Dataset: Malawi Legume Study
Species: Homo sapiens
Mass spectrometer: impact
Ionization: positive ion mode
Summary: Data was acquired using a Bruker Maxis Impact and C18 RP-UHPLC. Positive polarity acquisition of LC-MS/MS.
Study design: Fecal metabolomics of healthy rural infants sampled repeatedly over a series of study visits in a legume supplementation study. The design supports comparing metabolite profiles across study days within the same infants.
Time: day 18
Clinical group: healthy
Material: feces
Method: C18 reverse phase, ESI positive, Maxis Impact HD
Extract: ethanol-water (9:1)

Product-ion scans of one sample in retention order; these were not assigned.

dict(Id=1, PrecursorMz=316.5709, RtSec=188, peak_list=[(135.050, 282), (149.064, 469), (163.045, 1000), (164.051, 199), (185.014, 117), (185.933, 80), (200.994, 95), (273.032, 194), (296.046, 137), (315.015, 75)])

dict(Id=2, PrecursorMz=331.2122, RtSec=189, peak_list=[(195.968, 77), (221.977, 69), (239.178, 84), (258.915, 79), (265.079, 69), (275.914, 71), (296.228, 79), (329.076, 89), (329.190, 319), (331.212, 1000)])

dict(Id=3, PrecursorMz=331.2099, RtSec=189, peak_list=[(149.067, 139), (163.042, 164), (181.960, 87), (206.087, 73), (253.946, 80), (290.916, 73), (329.115, 78), (329.156, 80), (329.202, 201), (331.213, 1000)])

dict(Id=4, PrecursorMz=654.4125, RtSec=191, peak_list=[(255.215, 216), (435.271, 84), (574.378, 126), (575.373, 71), (592.388, 446), (593.387, 154), (594.401, 60), (634.395, 63), (652.406, 1000), (654.410, 139)])

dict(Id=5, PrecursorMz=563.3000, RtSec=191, peak_list=[(133.094, 125), (163.046, 141), (163.065, 141), (430.338, 145), (457.207, 495), (526.752, 557), (535.762, 1000), (536.268, 557), (556.767, 272), (557.276, 125)])

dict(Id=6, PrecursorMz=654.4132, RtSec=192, peak_list=[(161.138, 63), (255.215, 150), (256.222, 74), (574.370, 85), (592.383, 388), (593.390, 144), (594.392, 66), (634.399, 77), (652.406, 1000), (654.417, 110)])

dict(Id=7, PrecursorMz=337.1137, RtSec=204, peak_list=[(134.969, 346), (145.034, 359), (163.022, 410), (163.046, 1000), (200.925, 372), (208.987, 410), (263.067, 423), (269.124, 461), (303.002, 346), (332.214, 359)])

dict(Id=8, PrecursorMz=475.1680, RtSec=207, peak_list=[(126.068, 81), (149.136, 91), (211.087, 83), (240.144, 94), (299.140, 1000), (300.147, 249), (403.009, 114), (434.117, 78), (437.988, 83), (475.171, 351)])

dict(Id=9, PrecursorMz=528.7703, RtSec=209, peak_list=[(163.044, 55), (177.014, 54), (197.967, 58), (255.225, 52), (362.084, 55), (417.351, 61), (430.694, 64), (517.692, 54), (520.266, 94), (528.775, 1000)])

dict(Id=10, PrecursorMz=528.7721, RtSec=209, peak_list=[(114.098, 42), (163.064, 63), (177.059, 54), (268.140, 37), (295.105, 53), (329.134, 37), (395.858, 41), (519.763, 61), (520.270, 86), (528.773, 1000)])

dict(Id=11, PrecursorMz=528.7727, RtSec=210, peak_list=[(109.070, 29), (161.141, 45), (163.042, 52), (177.055, 34), (210.025, 29), (317.961, 27), (321.985, 26), (439.897, 28), (520.273, 28), (528.775, 1000)])

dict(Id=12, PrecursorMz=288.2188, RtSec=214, peak_list=[(85.036, 441), (127.118, 85), (147.051, 54), (194.015, 59), (224.016, 50), (229.150, 269), (272.156, 59), (280.122, 49), (286.293, 50), (288.221, 1000)])

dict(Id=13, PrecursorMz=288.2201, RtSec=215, peak_list=[(84.967, 77), (85.037, 336), (127.119, 52), (172.954, 50), (187.063, 41), (195.046, 41), (210.119, 44), (229.140, 153), (269.922, 43), (288.221, 1000)])

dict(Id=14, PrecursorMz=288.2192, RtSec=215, peak_list=[(85.035, 319), (144.117, 43), (144.996, 40), (201.021, 43), (229.147, 204), (258.074, 47), (258.944, 39), (265.910, 72), (276.070, 53), (288.220, 1000)])

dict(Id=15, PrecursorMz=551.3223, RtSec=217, peak_list=[(148.118, 1000), (149.123, 123), (299.847, 90), (350.390, 121), (400.261, 88), (420.296, 90), (428.425, 110), (432.810, 101), (469.289, 88), (551.320, 696)])

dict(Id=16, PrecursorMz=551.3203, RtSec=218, peak_list=[(148.119, 1000), (149.123, 125), (163.044, 141), (401.670, 118), (408.091, 105), (523.104, 105), (530.027, 115), (535.215, 118), (536.549, 108), (551.324, 331)])

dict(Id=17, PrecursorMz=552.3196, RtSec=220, peak_list=[(133.094, 163), (148.118, 1000), (149.119, 142), (178.940, 149), (312.854, 146), (316.011, 132), (351.206, 119), (507.901, 149), (517.086, 115), (552.326, 136)])

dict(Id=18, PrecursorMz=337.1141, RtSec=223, peak_list=[(126.097, 789), (132.090, 895), (176.034, 658), (190.976, 1000), (238.951, 579), (263.970, 816), (321.107, 789), (326.121, 1000), (328.923, 710), (331.231, 789)])

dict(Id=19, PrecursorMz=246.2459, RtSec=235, peak_list=[(84.969, 79), (132.989, 72), (171.011, 110), (172.063, 82), (195.988, 82), (200.949, 72), (214.939, 76), (219.022, 88), (221.040, 82), (246.246, 1000)])

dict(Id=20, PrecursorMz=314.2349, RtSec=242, peak_list=[(85.036, 451), (149.063, 161), (160.117, 44), (171.147, 43), (248.171, 54), (255.165, 84), (261.173, 48), (269.715, 42), (286.889, 43), (314.236, 1000)])

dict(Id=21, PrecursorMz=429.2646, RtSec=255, peak_list=[(232.900, 75), (279.055, 89), (292.877, 75), (298.151, 81), (355.401, 121), (358.136, 78), (365.000, 102), (383.028, 89), (391.154, 86), (429.266, 1000)])

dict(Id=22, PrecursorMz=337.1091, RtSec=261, peak_list=[(131.001, 81), (164.071, 91), (175.025, 81), (220.969, 84), (240.121, 117), (265.082, 101), (284.877, 84), (294.105, 87), (324.148, 107), (337.106, 1000)])

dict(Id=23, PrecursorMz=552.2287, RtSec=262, peak_list=[(413.235, 312), (431.248, 132), (449.255, 148), (493.187, 243), (494.196, 263), (511.205, 365), (512.159, 135), (529.214, 1000), (530.211, 694), (552.227, 128)])

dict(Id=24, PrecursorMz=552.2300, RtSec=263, peak_list=[(395.223, 135), (413.236, 393), (414.246, 171), (431.242, 286), (493.189, 312), (511.206, 301), (512.214, 169), (529.214, 1000), (530.216, 267), (531.214, 128)])

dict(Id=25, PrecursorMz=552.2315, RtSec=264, peak_list=[(395.232, 271), (413.240, 562), (414.236, 177), (431.239, 353), (493.195, 369), (511.205, 445), (529.215, 1000), (530.224, 294), (531.218, 151), (552.224, 146)])

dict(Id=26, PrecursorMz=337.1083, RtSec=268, peak_list=[(116.992, 70), (199.962, 83), (210.892, 65), (256.237, 72), (274.086, 68), (290.003, 68), (296.146, 65), (300.087, 95), (311.089, 65), (337.108, 1000)])

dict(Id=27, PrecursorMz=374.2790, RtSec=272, peak_list=[(145.105, 72), (159.123, 45), (199.152, 56), (213.169, 66), (239.184, 99), (245.157, 59), (254.207, 67), (355.266, 1000), (356.269, 286), (374.277, 78)])

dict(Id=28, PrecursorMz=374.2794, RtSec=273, peak_list=[(145.105, 61), (159.122, 64), (185.137, 52), (199.153, 66), (213.168, 71), (227.184, 51), (239.182, 105), (355.266, 1000), (356.269, 301), (374.282, 77)])

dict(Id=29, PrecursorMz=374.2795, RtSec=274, peak_list=[(133.106, 48), (145.105, 49), (159.121, 73), (199.152, 50), (239.182, 83), (245.159, 87), (254.208, 55), (355.265, 1000), (356.270, 217), (374.276, 107)])

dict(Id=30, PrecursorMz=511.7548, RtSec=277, peak_list=[(261.031, 51), (279.041, 73), (481.081, 64), (491.243, 47), (491.747, 85), (500.248, 1000), (500.747, 379), (501.254, 183), (501.746, 40), (511.755, 100)])

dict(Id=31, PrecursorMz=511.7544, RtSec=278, peak_list=[(279.041, 160), (335.028, 63), (481.089, 194), (491.240, 111), (500.248, 1000), (500.748, 656), (501.248, 151), (501.755, 84), (502.248, 61), (511.754, 160)])

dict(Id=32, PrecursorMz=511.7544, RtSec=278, peak_list=[(194.994, 65), (219.023, 90), (237.030, 59), (261.034, 93), (279.040, 87), (481.090, 135), (491.744, 76), (500.249, 1000), (500.750, 574), (501.258, 295)])

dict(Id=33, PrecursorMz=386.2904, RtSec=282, peak_list=[(85.036, 151), (95.089, 82), (105.079, 63), (109.107, 86), (137.065, 53), (165.167, 96), (183.180, 83), (344.026, 53), (354.059, 55), (386.296, 1000)])

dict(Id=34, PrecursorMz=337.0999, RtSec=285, peak_list=[(84.966, 80), (168.049, 133), (210.800, 137), (232.932, 90), (238.200, 83), (238.932, 93), (291.122, 103), (292.057, 90), (331.008, 93), (337.105, 1000)])

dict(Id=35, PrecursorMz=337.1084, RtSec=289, peak_list=[(76.978, 80), (172.045, 90), (189.103, 109), (201.158, 65), (245.137, 68), (273.205, 128), (291.892, 80), (295.112, 80), (325.161, 90), (337.107, 1000)])

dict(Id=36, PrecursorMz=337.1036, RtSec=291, peak_list=[(133.110, 535), (173.134, 500), (235.963, 500), (246.912, 732), (256.853, 482), (260.875, 464), (272.742, 464), (287.157, 464), (297.915, 589), (331.224, 1000)])

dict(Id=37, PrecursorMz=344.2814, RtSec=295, peak_list=[(85.035, 295), (97.110, 39), (144.110, 72), (163.079, 42), (252.911, 36), (284.199, 39), (285.206, 100), (316.086, 45), (342.271, 153), (344.283, 1000)])

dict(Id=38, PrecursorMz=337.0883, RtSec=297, peak_list=[(152.895, 637), (155.010, 728), (175.005, 697), (195.095, 637), (196.924, 788), (235.175, 879), (237.941, 1000), (295.028, 879), (305.178, 667), (323.024, 849)])

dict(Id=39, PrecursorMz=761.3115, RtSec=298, peak_list=[(285.974, 110), (297.132, 110), (299.142, 1000), (300.160, 113), (475.171, 724), (476.175, 307), (494.255, 113), (583.257, 166), (660.931, 116), (759.292, 445)])

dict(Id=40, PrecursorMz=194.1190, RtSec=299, peak_list=[(99.996, 64), (135.051, 400), (151.103, 97), (164.944, 67), (170.967, 90), (171.008, 87), (171.959, 74), (183.026, 77), (191.967, 77), (194.122, 1000)])

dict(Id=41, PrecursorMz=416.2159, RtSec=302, peak_list=[(91.065, 48), (107.094, 46), (119.091, 1000), (120.094, 200), (135.087, 283), (136.092, 49), (183.031, 39), (281.140, 40), (357.254, 43), (395.251, 43)])

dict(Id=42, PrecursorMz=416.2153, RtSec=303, peak_list=[(119.091, 1000), (120.094, 144), (129.061, 46), (135.086, 211), (282.017, 38), (282.932, 52), (299.113, 43), (314.943, 41), (354.052, 46), (396.206, 41)])

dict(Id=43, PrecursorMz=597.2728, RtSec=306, peak_list=[(160.930, 106), (254.154, 109), (297.124, 403), (311.136, 248), (327.112, 106), (460.230, 106), (484.478, 109), (568.672, 109), (595.125, 116), (597.270, 1000)])

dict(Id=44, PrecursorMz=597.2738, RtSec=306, peak_list=[(297.127, 241), (311.143, 190), (336.383, 124), (360.998, 103), (428.994, 114), (470.373, 103), (508.199, 114), (523.002, 197), (576.990, 159), (597.267, 1000)])

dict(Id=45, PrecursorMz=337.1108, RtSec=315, peak_list=[(141.055, 500), (172.034, 460), (187.121, 440), (231.080, 540), (256.910, 980), (281.972, 780), (285.926, 580), (289.151, 460), (311.157, 560), (313.200, 1000)])

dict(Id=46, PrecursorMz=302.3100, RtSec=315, peak_list=[(113.079, 125), (205.044, 132), (228.988, 153), (265.990, 142), (269.088, 111), (274.902, 122), (279.110, 115), (282.152, 135), (284.293, 135), (302.308, 1000)])

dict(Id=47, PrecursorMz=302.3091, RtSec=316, peak_list=[(84.968, 104), (85.110, 91), (98.981, 88), (136.934, 58), (170.913, 61), (176.942, 53), (203.029, 66), (223.238, 63), (254.894, 53), (302.310, 1000)])

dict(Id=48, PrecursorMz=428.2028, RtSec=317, peak_list=[(200.049, 55), (212.060, 57), (219.058, 56), (240.219, 44), (261.031, 57), (263.036, 52), (285.245, 63), (347.182, 43), (426.274, 48), (428.202, 1000)])

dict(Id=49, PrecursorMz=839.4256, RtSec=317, peak_list=[(194.018, 107), (371.335, 107), (419.023, 98), (529.925, 98), (538.649, 125), (677.374, 104), (688.135, 104), (776.032, 140), (835.454, 98), (839.418, 1000)])

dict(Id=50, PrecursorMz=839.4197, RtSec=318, peak_list=[(129.101, 92), (308.157, 109), (310.172, 132), (517.111, 92), (519.709, 105), (674.262, 95), (677.373, 178), (727.687, 112), (743.836, 125), (839.428, 1000)])

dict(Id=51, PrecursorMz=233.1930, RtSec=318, peak_list=[(134.999, 57), (161.024, 49), (163.027, 57), (189.134, 52), (190.034, 66), (191.071, 49), (191.154, 117), (211.141, 63), (217.154, 106), (233.194, 1000)])

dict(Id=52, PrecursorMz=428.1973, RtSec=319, peak_list=[(158.998, 128), (182.040, 104), (195.021, 110), (303.185, 122), (314.061, 110), (349.151, 110), (374.829, 104), (408.473, 125), (426.263, 125), (428.199, 1000)])

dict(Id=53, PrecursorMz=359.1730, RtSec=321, peak_list=[(150.032, 124), (181.027, 98), (225.897, 109), (253.736, 92), (316.947, 98), (325.253, 127), (327.391, 104), (351.129, 157), (357.278, 160), (359.175, 1000)])

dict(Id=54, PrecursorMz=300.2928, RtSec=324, peak_list=[(84.096, 70), (163.043, 64), (252.267, 112), (264.281, 116), (273.038, 62), (277.965, 80), (282.283, 1000), (283.253, 66), (283.283, 257), (285.240, 74)])

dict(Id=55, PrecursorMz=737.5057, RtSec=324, peak_list=[(204.091, 40), (322.969, 40), (338.708, 44), (363.009, 41), (458.554, 43), (557.511, 40), (618.707, 41), (655.103, 49), (681.638, 46), (737.503, 1000)])

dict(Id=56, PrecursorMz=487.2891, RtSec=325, peak_list=[(162.117, 119), (263.873, 76), (419.150, 81), (419.184, 88), (442.190, 176), (449.186, 86), (479.878, 97), (484.787, 93), (485.277, 166), (487.289, 1000)])

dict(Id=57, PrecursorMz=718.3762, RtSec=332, peak_list=[(103.044, 98), (146.093, 93), (226.052, 75), (317.056, 98), (370.091, 60), (388.103, 300), (578.901, 49), (632.060, 56), (670.011, 76), (718.381, 1000)])

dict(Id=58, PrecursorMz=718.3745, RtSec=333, peak_list=[(103.050, 209), (124.095, 136), (188.096, 116), (317.064, 183), (370.092, 177), (377.678, 116), (388.103, 194), (389.108, 119), (662.020, 104), (718.376, 1000)])

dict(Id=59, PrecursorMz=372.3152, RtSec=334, peak_list=[(85.035, 386), (144.107, 85), (192.994, 80), (229.144, 78), (247.118, 80), (271.938, 105), (275.996, 83), (346.954, 80), (370.299, 276), (372.314, 1000)])

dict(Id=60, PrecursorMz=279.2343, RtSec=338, peak_list=[(81.078, 353), (95.092, 636), (109.109, 240), (123.121, 276), (137.135, 115), (149.100, 106), (165.130, 126), (232.094, 81), (261.220, 144), (279.235, 1000)])

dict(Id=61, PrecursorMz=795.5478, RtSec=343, peak_list=[(244.103, 62), (385.110, 53), (389.409, 76), (460.106, 58), (480.258, 62), (536.538, 67), (713.448, 69), (755.953, 58), (771.980, 75), (795.545, 1000)])

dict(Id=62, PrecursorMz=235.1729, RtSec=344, peak_list=[(105.075, 55), (133.976, 55), (159.066, 67), (169.053, 65), (179.109, 137), (211.041, 55), (213.936, 122), (220.148, 55), (223.082, 67), (235.171, 1000)])

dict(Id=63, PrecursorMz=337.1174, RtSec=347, peak_list=[(139.084, 549), (147.049, 608), (173.114, 569), (189.005, 1000), (207.000, 588), (256.901, 569), (262.914, 765), (273.048, 627), (317.137, 686), (335.031, 647)])

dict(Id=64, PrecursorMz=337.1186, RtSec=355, peak_list=[(80.957, 711), (137.064, 533), (152.005, 645), (238.946, 645), (274.067, 667), (275.011, 556), (295.049, 533), (319.191, 711), (331.213, 1000), (335.224, 911)])

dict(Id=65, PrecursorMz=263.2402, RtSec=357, peak_list=[(81.079, 242), (109.109, 120), (121.108, 133), (123.125, 379), (133.108, 135), (149.138, 129), (151.157, 96), (165.168, 87), (245.226, 514), (263.242, 1000)])

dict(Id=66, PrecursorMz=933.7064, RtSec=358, peak_list=[(261.104, 79), (319.199, 74), (337.208, 453), (338.212, 67), (355.218, 1000), (356.221, 184), (373.228, 108), (635.456, 857), (636.459, 316), (637.462, 74)])

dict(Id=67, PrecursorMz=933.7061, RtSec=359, peak_list=[(261.105, 48), (319.201, 48), (337.208, 425), (338.215, 66), (355.216, 731), (356.220, 149), (373.234, 33), (635.455, 1000), (636.456, 420), (637.464, 115)])

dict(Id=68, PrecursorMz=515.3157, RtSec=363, peak_list=[(97.998, 103), (99.991, 97), (130.090, 88), (145.107, 146), (290.959, 97), (339.086, 100), (344.703, 121), (383.980, 97), (498.539, 94), (515.320, 1000)])

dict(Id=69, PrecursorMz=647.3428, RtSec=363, peak_list=[(98.992, 289), (173.024, 233), (193.117, 79), (207.012, 192), (243.029, 205), (281.040, 120), (313.273, 83), (317.065, 1000), (318.072, 214), (629.346, 174)])

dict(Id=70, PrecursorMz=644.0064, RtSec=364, peak_list=[(95.017, 97), (98.989, 177), (109.033, 111), (177.026, 86), (207.009, 208), (225.020, 139), (281.045, 80), (317.067, 1000), (383.284, 86), (629.335, 163)])

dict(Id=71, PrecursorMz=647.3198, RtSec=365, peak_list=[(98.989, 103), (109.034, 138), (127.047, 110), (173.024, 198), (207.009, 121), (225.021, 147), (281.048, 189), (317.064, 1000), (318.066, 126), (629.321, 96)])

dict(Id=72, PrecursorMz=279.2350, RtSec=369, peak_list=[(119.091, 71), (121.105, 118), (123.122, 178), (133.107, 140), (149.026, 107), (149.139, 166), (161.113, 81), (205.089, 73), (261.227, 223), (279.235, 1000)])

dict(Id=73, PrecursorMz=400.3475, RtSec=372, peak_list=[(85.036, 527), (97.993, 110), (98.991, 113), (101.021, 116), (283.266, 106), (330.198, 116), (350.942, 116), (398.200, 113), (398.330, 223), (400.343, 1000)])

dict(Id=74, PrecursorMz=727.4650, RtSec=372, peak_list=[(245.155, 70), (248.219, 63), (269.904, 68), (363.144, 68), (363.215, 75), (515.217, 68), (549.537, 63), (556.670, 70), (642.733, 85), (727.458, 1000)])

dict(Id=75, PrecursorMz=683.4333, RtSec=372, peak_list=[(197.004, 65), (198.956, 70), (325.752, 70), (378.950, 67), (481.172, 74), (539.533, 125), (550.511, 93), (588.461, 84), (639.058, 70), (683.431, 1000)])

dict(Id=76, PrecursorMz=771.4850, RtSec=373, peak_list=[(199.102, 55), (274.117, 57), (274.992, 63), (294.069, 52), (516.336, 63), (552.038, 52), (587.014, 177), (685.382, 89), (698.650, 57), (771.484, 1000)])

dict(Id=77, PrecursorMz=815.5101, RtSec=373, peak_list=[(184.078, 196), (280.277, 110), (380.827, 76), (417.834, 76), (445.145, 103), (479.021, 76), (552.534, 181), (553.539, 118), (813.570, 108), (815.511, 1000)])

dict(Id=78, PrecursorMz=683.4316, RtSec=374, peak_list=[(150.928, 42), (184.114, 36), (230.115, 26), (353.046, 35), (448.198, 27), (483.820, 25), (597.308, 41), (599.325, 28), (641.881, 29), (683.434, 1000)])

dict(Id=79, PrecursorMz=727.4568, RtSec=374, peak_list=[(85.112, 32), (271.155, 26), (287.152, 26), (315.173, 37), (407.186, 33), (468.028, 31), (479.131, 26), (538.100, 29), (609.230, 29), (727.462, 1000)])

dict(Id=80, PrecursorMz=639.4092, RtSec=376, peak_list=[(171.068, 35), (199.098, 22), (230.998, 18), (285.168, 18), (337.107, 30), (337.246, 21), (341.199, 30), (394.260, 26), (637.487, 18), (639.406, 1000)])

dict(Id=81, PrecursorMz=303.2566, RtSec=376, peak_list=[(81.078, 80), (83.094, 84), (85.108, 166), (95.092, 239), (110.121, 66), (211.209, 1000), (212.207, 136), (229.221, 230), (285.246, 990), (286.245, 82)])

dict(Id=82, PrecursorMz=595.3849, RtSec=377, peak_list=[(112.993, 20), (241.151, 19), (242.295, 22), (271.154, 25), (313.893, 20), (331.177, 22), (495.113, 20), (509.272, 34), (556.556, 20), (595.380, 1000)])

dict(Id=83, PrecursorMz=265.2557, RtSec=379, peak_list=[(81.080, 148), (83.093, 148), (95.093, 107), (97.107, 242), (109.108, 108), (121.110, 114), (135.122, 188), (247.244, 326), (259.122, 104), (265.256, 1000)])

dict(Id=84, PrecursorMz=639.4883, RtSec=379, peak_list=[(321.212, 202), (322.217, 42), (339.223, 1000), (340.227, 151), (341.227, 41), (357.233, 954), (358.237, 218), (375.246, 313), (376.247, 59), (639.489, 704)])

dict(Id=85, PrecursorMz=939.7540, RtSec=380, peak_list=[(321.213, 97), (339.223, 397), (340.226, 82), (345.239, 99), (357.234, 431), (358.237, 89), (375.243, 202), (639.488, 1000), (640.491, 376), (641.495, 86)])

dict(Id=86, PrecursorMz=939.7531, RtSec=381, peak_list=[(321.213, 55), (339.223, 329), (340.227, 60), (345.240, 74), (357.233, 383), (358.237, 70), (375.244, 175), (639.488, 1000), (640.492, 351), (641.493, 97)])

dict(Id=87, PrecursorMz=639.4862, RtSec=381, peak_list=[(321.210, 111), (322.220, 36), (339.223, 808), (340.225, 152), (357.232, 1000), (358.234, 109), (361.219, 35), (375.242, 196), (376.250, 55), (639.490, 684)])

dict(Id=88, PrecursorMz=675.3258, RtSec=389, peak_list=[(98.992, 191), (173.024, 198), (207.010, 191), (243.025, 125), (281.046, 234), (317.061, 1000), (318.072, 135), (520.528, 119), (538.498, 129), (538.535, 231)])

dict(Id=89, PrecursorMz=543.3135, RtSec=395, peak_list=[(91.053, 79), (140.069, 96), (162.115, 96), (177.097, 84), (239.241, 91), (313.275, 156), (471.676, 68), (480.510, 68), (497.312, 203), (543.318, 1000)])

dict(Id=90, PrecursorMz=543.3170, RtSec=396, peak_list=[(85.036, 93), (102.065, 82), (152.910, 79), (314.268, 71), (497.298, 225), (498.189, 77), (498.320, 115), (499.005, 74), (530.497, 74), (543.319, 1000)])

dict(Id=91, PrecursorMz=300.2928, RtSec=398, peak_list=[(87.102, 28), (109.105, 29), (152.997, 28), (209.122, 37), (237.069, 26), (240.240, 41), (242.141, 46), (245.233, 34), (283.267, 162), (300.293, 1000)])

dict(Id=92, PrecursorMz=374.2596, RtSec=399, peak_list=[(95.094, 64), (131.007, 92), (149.018, 93), (167.027, 65), (206.126, 67), (243.149, 144), (337.204, 196), (338.208, 42), (355.217, 39), (374.260, 1000)])

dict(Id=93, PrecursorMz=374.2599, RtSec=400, peak_list=[(112.033, 105), (131.008, 76), (149.018, 98), (161.137, 36), (167.029, 39), (206.130, 57), (243.145, 144), (337.208, 252), (338.212, 50), (374.260, 1000)])

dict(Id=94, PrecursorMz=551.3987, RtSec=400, peak_list=[(131.007, 48), (149.016, 46), (167.028, 44), (197.121, 47), (206.128, 62), (337.208, 159), (374.262, 1000), (374.763, 500), (375.268, 130), (376.759, 48)])

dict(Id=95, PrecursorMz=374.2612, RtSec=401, peak_list=[(81.080, 42), (112.035, 79), (131.007, 86), (149.015, 38), (167.033, 43), (243.149, 84), (319.195, 41), (337.210, 157), (337.275, 50), (374.259, 1000)])

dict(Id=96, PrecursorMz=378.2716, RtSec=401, peak_list=[(89.067, 189), (179.077, 189), (195.119, 182), (208.958, 182), (214.119, 189), (245.106, 205), (293.136, 212), (333.089, 197), (343.218, 341), (378.271, 1000)])

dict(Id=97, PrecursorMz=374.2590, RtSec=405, peak_list=[(131.005, 139), (133.107, 108), (243.148, 135), (263.241, 93), (281.245, 87), (337.205, 365), (338.209, 96), (351.393, 96), (372.308, 142), (374.260, 1000)])

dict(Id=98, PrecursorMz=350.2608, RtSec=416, peak_list=[(112.034, 426), (121.040, 65), (131.004, 79), (223.054, 210), (231.106, 47), (231.146, 390), (232.153, 55), (313.211, 104), (331.219, 231), (350.260, 1000)])

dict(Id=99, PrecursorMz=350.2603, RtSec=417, peak_list=[(112.035, 331), (121.041, 223), (149.017, 103), (167.024, 97), (223.054, 179), (231.148, 402), (313.211, 167), (313.280, 96), (331.212, 182), (350.262, 1000)])

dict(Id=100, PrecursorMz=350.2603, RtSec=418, peak_list=[(112.034, 288), (121.040, 155), (149.016, 220), (223.051, 90), (231.148, 492), (264.127, 108), (313.204, 149), (327.025, 84), (331.215, 204), (350.258, 1000)])
